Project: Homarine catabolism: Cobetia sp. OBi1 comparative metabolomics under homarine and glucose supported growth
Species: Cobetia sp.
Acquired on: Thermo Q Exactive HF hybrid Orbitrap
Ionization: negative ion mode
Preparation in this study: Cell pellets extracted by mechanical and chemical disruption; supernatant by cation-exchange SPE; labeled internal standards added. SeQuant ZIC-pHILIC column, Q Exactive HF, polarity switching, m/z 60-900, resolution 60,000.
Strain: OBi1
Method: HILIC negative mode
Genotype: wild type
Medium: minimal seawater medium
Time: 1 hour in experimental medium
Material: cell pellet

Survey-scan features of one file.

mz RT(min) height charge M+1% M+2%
395.005 4.62 8.5e4 - - -
78.918 4.62 2.8e4 - - -
140.035 4.63 8.6e4 - - -
477.177 4.63 4.6e4 - - -
163.062 4.65 1.3e5 - - -
93.020 4.65 4.2e4 - - -
117.055 4.65 3.6e4 - - -
180.090 4.67 2.2e5 - - -
136.051 4.67 1.7e5 - - -
121.051 4.67 1.6e5 - - -
148.051 4.67 1.6e5 - - -
130.040 4.67 1.6e5 - - -
118.040 4.67 1.2e5 - - -
171.067 4.67 1.2e5 - - -
265.157 4.67 3.3e4 - - -
312.172 4.67 3.1e4 - - -
213.186 4.67 2.9e4 - - -
145.051 4.68 2.3e5 - - -
312.095 4.68 1.7e5 - - -
122.035 4.68 1.5e5 - - -
105.045 4.68 1.4e5 - - -
157.051 4.68 1.3e5 - - -
271.075 4.68 1.2e5 - - -
533.186 4.68 1.2e5 - - -
198.078 4.68 7.4e4 - - -
161.083 4.68 5.4e4 - - -
144.056 4.68 5.1e4 - - -
129.030 4.68 4.0e4 - - -
92.032 4.68 3.3e4 - - -
123.019 4.68 3.2e4 - - -
178.081 4.70 2.1e5 - - -
267.093 4.70 9.0e4 - - -
334.071 4.70 3.9e4 - - -
241.072 4.70 3.4e4 - - -
136.103 4.72 2.9e4 - - -
110.043 4.73 3.6e4 - - -
115.014 4.73 3.6e4 - - -
288.072 4.75 1.2e5 - - -
448.041 4.75 4.6e4 - - -
220.998 4.75 4.4e4 - - -
